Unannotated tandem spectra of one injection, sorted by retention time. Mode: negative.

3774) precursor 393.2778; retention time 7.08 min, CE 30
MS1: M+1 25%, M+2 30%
BEGIN PEAKS
85.472(39%)
87.518(35%)
125.684(47%)
148.605(39%)
148.930(39%)
171.826(42%)
173.485(100%)
173.493(79%)
217.619(35%)
264.609(40%)
285.654(40%)
338.933(43%)
END PEAKS

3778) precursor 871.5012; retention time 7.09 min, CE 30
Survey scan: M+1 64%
BEGIN PEAKS
153.994(13%)
193.828(14%)
266.782(15%)
296.332(15%)
407.994(21%)
410.901(15%)
613.338(100%)
704.508(17%)
871.498(78%)
END PEAKS

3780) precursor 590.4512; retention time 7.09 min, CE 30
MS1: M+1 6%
BEGIN PEAKS
80.068(9%)
89.865(10%)
97.013(9%)
112.985(23%)
118.153(9%)
127.830(9%)
171.102(13%)
212.839(10%)
313.234(10%)
413.277(9%)
572.437(12%)
590.451(100%)
END PEAKS

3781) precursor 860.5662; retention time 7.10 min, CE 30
BEGIN PEAKS
117.075(8%)
191.008(7%)
205.159(17%)
221.118(25%)
222.122(11%)
277.181(37%)
278.184(17%)
279.233(100%)
288.287(8%)
303.913(9%)
313.238(64%)
333.171(16%)
389.231(13%)
390.235(10%)
551.340(13%)
552.342(35%)
608.403(16%)
642.376(21%)
800.546(34%)
END PEAKS

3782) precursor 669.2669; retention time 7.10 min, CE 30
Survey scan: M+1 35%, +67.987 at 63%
BEGIN PEAKS
103.962(4%)
148.812(7%)
148.819(10%)
148.827(12%)
148.836(18%)
148.844(11%)
148.852(8%)
148.860(4%)
228.147(4%)
272.962(4%)
369.839(4%)
451.822(4%)
465.305(100%)
465.339(8%)
END PEAKS

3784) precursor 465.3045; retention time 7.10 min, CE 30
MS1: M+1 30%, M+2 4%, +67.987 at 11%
BEGIN PEAKS
96.960(14%)
465.305(100%)
END PEAKS

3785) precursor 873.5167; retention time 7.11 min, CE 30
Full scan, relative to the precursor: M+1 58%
BEGIN PEAKS
83.052(1%)
97.056(3%)
97.060(1%)
128.128(1%)
139.866(1%)
191.107(1%)
206.189(1%)
217.087(7%)
257.155(7%)
277.181(2%)
297.226(1%)
348.942(1%)
355.176(1%)
465.304(3%)
533.292(2%)
565.318(11%)
595.329(1%)
613.338(2%)
615.353(5%)
817.456(3%)
866.590(1%)
873.516(100%)
END PEAKS

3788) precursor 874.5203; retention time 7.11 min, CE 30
BEGIN PEAKS
82.022(1%)
217.087(4%)
218.090(1%)
251.298(1%)
257.155(4%)
258.158(2%)
277.181(1%)
312.943(1%)
319.311(1%)
407.933(1%)
408.960(1%)
418.925(1%)
466.309(2%)
516.287(1%)
565.317(3%)
566.320(6%)
596.331(1%)
613.342(1%)
614.339(2%)
615.355(2%)
616.357(4%)
694.530(1%)
818.458(1%)
826.668(1%)
874.520(100%)
END PEAKS

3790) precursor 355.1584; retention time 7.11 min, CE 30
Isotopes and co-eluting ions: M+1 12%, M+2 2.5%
BEGIN PEAKS
84.938(17%)
99.926(6%)
100.933(31%)
107.982(7%)
116.928(100%)
293.157(12%)
311.168(29%)
355.158(68%)
END PEAKS

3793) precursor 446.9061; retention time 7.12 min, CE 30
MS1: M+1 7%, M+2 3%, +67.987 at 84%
BEGIN PEAKS
146.961(5%)
174.956(100%)
242.944(6%)
END PEAKS

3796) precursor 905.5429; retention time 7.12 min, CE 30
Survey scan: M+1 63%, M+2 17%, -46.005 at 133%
BEGIN PEAKS
175.990(8%)
205.160(24%)
221.118(25%)
222.818(8%)
277.181(61%)
333.170(19%)
381.191(16%)
389.233(15%)
423.202(9%)
437.257(7%)
551.337(58%)
599.356(10%)
607.402(32%)
641.370(52%)
653.372(10%)
681.208(8%)
842.470(8%)
859.537(100%)
END PEAKS

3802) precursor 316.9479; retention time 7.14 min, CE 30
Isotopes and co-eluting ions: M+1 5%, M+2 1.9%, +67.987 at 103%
BEGIN PEAKS
112.985(100%)
END PEAKS

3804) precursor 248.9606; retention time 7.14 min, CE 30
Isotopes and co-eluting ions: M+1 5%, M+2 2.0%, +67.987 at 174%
BEGIN PEAKS
112.986(100%)
END PEAKS

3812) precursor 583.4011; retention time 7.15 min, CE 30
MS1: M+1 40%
BEGIN PEAKS
141.961(5%)
174.956(64%)
242.943(31%)
286.085(33%)
307.214(6%)
408.357(7%)
408.386(6%)
412.717(6%)
519.003(5%)
583.401(100%)
END PEAKS

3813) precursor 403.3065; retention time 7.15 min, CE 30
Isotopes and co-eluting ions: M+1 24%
BEGIN PEAKS
112.986(100%)
132.126(46%)
142.141(42%)
206.103(42%)
220.273(41%)
306.064(50%)
330.692(39%)
352.325(48%)
359.297(46%)
379.000(44%)
END PEAKS

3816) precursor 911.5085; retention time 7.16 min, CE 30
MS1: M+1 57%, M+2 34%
BEGIN PEAKS
237.113(4%)
307.155(4%)
355.176(8%)
397.186(6%)
567.331(13%)
615.354(56%)
657.365(13%)
669.365(4%)
873.517(9%)
875.531(100%)
END PEAKS

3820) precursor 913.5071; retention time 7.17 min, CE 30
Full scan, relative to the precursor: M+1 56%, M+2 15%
BEGIN PEAKS
78.077(9%)
94.898(8%)
102.013(8%)
104.046(9%)
189.038(10%)
203.863(9%)
277.182(12%)
307.154(11%)
355.149(9%)
397.187(13%)
615.353(65%)
617.361(21%)
657.365(20%)
659.369(10%)
825.692(10%)
872.117(10%)
875.532(100%)
877.541(57%)
END PEAKS

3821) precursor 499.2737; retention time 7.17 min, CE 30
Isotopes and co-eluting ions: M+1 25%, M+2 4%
BEGIN PEAKS
82.002(3%)
110.894(3%)
158.978(9%)
185.992(3%)
235.045(3%)
256.003(3%)
273.882(3%)
283.264(66%)
406.934(4%)
499.274(100%)
END PEAKS

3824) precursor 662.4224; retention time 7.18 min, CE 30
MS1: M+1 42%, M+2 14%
BEGIN PEAKS
116.929(14%)
337.184(9%)
381.174(100%)
END PEAKS

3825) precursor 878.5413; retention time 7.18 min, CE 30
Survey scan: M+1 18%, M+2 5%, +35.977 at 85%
BEGIN PEAKS
129.840(18%)
136.085(20%)
183.938(18%)
197.977(19%)
223.265(18%)
356.182(24%)
406.110(25%)
414.672(22%)
469.899(20%)
584.977(21%)
616.360(27%)
617.361(49%)
618.362(44%)
638.829(24%)
878.546(100%)
END PEAKS

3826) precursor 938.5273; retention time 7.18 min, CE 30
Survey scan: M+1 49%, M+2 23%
BEGIN PEAKS
82.882(57%)
84.035(56%)
188.971(62%)
396.270(59%)
872.692(57%)
875.523(100%)
934.733(63%)
935.237(84%)
END PEAKS

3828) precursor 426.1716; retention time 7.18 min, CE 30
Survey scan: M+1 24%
BEGIN PEAKS
84.938(6%)
99.926(67%)
100.933(100%)
116.929(29%)
144.923(17%)
289.823(7%)
320.914(4%)
337.184(9%)
381.174(53%)
END PEAKS

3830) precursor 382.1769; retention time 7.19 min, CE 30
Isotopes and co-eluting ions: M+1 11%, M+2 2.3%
BEGIN PEAKS
84.938(24%)
85.938(17%)
99.926(39%)
100.926(8%)
100.934(32%)
101.934(8%)
116.928(90%)
117.929(56%)
148.809(7%)
148.814(10%)
148.820(11%)
148.826(13%)
148.832(36%)
148.838(15%)
148.844(11%)
148.850(10%)
148.856(11%)
275.266(6%)
301.733(6%)
320.176(20%)
323.706(7%)
338.186(33%)
346.154(7%)
364.166(8%)
382.176(100%)
END PEAKS

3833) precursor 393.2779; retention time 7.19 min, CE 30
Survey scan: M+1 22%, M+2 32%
BEGIN PEAKS
118.071(26%)
119.368(25%)
125.622(26%)
125.773(25%)
173.484(100%)
173.493(56%)
234.602(30%)
313.987(29%)
330.063(27%)
END PEAKS

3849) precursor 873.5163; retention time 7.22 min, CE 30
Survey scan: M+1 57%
BEGIN PEAKS
95.094(1%)
97.056(3%)
97.060(2%)
119.136(1%)
131.147(1%)
131.893(1%)
217.087(7%)
257.154(3%)
272.049(1%)
277.182(2%)
306.885(1%)
465.304(3%)
533.292(2%)
565.316(9%)
613.342(2%)
615.354(3%)
655.347(1%)
817.454(2%)
873.516(100%)
END PEAKS

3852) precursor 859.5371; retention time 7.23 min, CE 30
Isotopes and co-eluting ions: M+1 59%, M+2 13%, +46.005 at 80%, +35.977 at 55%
BEGIN PEAKS
196.143(11%)
205.160(47%)
221.118(51%)
237.125(10%)
242.882(12%)
246.217(11%)
259.169(15%)
277.181(89%)
326.238(12%)
333.171(46%)
389.234(37%)
454.937(13%)
479.325(13%)
551.339(100%)
599.359(33%)
607.401(43%)
641.371(72%)
859.536(47%)
END PEAKS

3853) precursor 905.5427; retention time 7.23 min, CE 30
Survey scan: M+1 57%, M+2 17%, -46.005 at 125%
BEGIN PEAKS
96.024(14%)
100.904(12%)
106.129(12%)
112.985(12%)
139.831(13%)
155.101(12%)
197.018(14%)
205.160(25%)
221.118(33%)
221.153(11%)
235.992(12%)
277.181(55%)
359.025(12%)
389.234(21%)
476.843(12%)
551.338(62%)
599.358(16%)
607.400(31%)
641.368(38%)
770.574(14%)
859.538(100%)
859.624(20%)
END PEAKS

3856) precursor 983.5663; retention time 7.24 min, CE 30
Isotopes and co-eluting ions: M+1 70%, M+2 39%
BEGIN PEAKS
133.158(7%)
200.235(7%)
207.226(7%)
221.154(50%)
242.301(7%)
276.025(7%)
277.181(10%)
301.134(7%)
336.099(7%)
343.178(7%)
356.088(7%)
395.244(100%)
417.707(7%)
435.045(7%)
449.254(33%)
485.834(7%)
656.404(6%)
830.252(7%)
END PEAKS

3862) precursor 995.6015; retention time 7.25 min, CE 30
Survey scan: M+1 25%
BEGIN PEAKS
78.104(8%)
148.809(10%)
148.821(10%)
148.826(16%)
148.833(45%)
148.839(17%)
148.845(18%)
148.850(14%)
148.856(9%)
179.826(7%)
182.778(10%)
183.154(8%)
241.897(9%)
277.182(10%)
299.234(10%)
393.814(8%)
395.244(94%)
396.248(100%)
397.250(27%)
399.207(9%)
512.304(8%)
652.950(9%)
730.728(9%)
737.345(9%)
END PEAKS

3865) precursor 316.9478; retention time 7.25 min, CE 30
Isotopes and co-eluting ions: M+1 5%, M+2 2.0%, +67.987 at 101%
BEGIN PEAKS
112.985(100%)
END PEAKS

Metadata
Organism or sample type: Helicoverpa armigera
MS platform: Thermo Fusion Tribrid Orbitrap
Time: mid response (12-24 h)
Treatment: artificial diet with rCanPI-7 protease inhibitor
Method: negative mode
Medium: artificial diet
Material: whole larvae
Sample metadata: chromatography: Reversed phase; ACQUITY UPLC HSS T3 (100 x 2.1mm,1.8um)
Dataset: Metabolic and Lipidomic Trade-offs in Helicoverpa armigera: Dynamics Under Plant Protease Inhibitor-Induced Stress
